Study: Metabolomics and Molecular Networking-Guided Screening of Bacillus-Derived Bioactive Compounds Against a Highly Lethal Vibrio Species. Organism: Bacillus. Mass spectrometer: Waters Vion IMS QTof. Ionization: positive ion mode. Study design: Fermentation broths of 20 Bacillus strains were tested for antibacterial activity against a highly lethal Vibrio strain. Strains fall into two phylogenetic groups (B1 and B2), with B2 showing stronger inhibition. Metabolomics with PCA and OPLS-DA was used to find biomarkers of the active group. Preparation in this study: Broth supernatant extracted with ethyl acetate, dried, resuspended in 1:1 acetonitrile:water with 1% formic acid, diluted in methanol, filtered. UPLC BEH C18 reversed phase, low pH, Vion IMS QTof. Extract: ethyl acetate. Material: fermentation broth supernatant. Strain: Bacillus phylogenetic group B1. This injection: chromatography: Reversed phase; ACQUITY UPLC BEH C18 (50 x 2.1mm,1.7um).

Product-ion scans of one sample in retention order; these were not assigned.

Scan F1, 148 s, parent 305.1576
305.1572 999

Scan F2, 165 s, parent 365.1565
349.1838 999

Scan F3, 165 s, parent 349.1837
349.1838 999

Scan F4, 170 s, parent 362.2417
362.2415 999

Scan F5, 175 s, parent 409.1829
393.2103 999

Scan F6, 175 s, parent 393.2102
393.1719 13
393.2103 999
393.3918 18

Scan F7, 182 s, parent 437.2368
437.1812 10
437.2367 999
437.3604 7
437.4272 23

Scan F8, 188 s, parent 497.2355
481.2630 999
481.4629 22

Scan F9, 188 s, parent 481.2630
481.2126 12
481.2630 999
481.3928 7
481.4629 22
481.5247 5
481.6779 7

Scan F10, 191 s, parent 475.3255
209.1660 19
322.2498 22
435.3325 13
453.3435 21
475.3258 999

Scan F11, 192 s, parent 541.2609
525.2891 999
525.4978 23

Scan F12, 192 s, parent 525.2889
525.2319 10
525.2891 999
525.4245 7
525.4978 23
525.6383 7
525.7224 7

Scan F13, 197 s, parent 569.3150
569.2591 12
569.3150 999
569.4561 6
569.5324 21
569.6789 9
569.7662 6

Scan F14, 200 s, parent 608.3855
209.1659 101
322.2497 206
453.3463 92
566.4283 999
588.6322 65

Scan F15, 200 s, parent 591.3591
322.2497 27
566.4283 133
588.4102 999

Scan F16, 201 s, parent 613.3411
322.2497 11
435.3341 17
548.4179 37
566.4283 52
588.4102 395
613.3415 999

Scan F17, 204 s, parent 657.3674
657.3680 999
657.6037 10

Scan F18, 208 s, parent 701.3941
701.3943 999

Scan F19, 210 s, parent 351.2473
114.0918 999
209.1657 508
227.1747 269
342.1855 197

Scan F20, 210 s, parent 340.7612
114.0918 999
209.1657 508
227.1747 269

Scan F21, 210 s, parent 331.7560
114.0918 999
209.1657 508
227.1747 269

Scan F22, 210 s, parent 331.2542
114.0918 999
209.1657 508
227.1747 269

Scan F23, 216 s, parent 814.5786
661.5034 12
774.5857 69
792.5960 227
814.5784 999

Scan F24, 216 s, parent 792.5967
548.4179 14
661.5034 54
774.5857 303
792.5960 999

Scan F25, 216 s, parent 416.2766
228.1583 633
237.1447 871
265.1222 903
293.6859 600
344.2185 595
360.1954 999
377.2206 363
378.2077 747
406.7718 332
416.2745 448

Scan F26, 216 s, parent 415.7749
228.1583 633
237.1447 871
265.1222 903
293.6859 600
344.2185 595
360.1954 999
377.2206 363
378.2077 747
406.7718 332
415.7742 928

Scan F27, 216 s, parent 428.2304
418.7830 999

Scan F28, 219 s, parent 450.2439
450.2421 999

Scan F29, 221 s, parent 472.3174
237.1446 176
293.6876 415
360.1963 162
378.2075 182
463.3117 255
463.8152 147
472.3173 999

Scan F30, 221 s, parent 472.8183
237.1446 347
293.6876 816
360.1963 319
378.2075 358
463.3117 502
463.8152 289
472.8178 999

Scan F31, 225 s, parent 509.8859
209.1657 999
228.1603 567
322.2497 798
339.2762 392
340.2602 304
341.2448 458
435.3348 577
452.3613 339
453.3462 386

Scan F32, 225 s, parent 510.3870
209.1657 999
228.1603 567
322.2497 798
339.2762 392
340.2602 304
341.2448 458
435.3348 577
452.3613 339
453.3462 386

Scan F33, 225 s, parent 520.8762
209.1657 999
228.1603 567
322.2497 798
339.2762 392
340.2602 304
341.2448 458
435.3348 577
452.3613 339
453.3462 386

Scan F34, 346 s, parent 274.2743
274.2747 999

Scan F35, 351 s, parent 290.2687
242.2483 999

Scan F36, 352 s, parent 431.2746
186.1491 87
254.1361 176
300.2901 105
354.1886 999

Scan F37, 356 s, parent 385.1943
151.0327 999

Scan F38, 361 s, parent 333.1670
209.1180 999

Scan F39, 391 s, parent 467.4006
72.0806 44
186.1490 89
254.1364 186
276.1185 52
354.1890 999

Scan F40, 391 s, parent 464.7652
156.0330 702
186.1490 236
206.0857 155
225.1437 95
242.1071 935
252.0897 314
253.1388 78
255.1400 82
270.1016 999
271.1510 149
291.1915 109
309.2028 210
339.2151 66
369.1719 120
384.1709 65
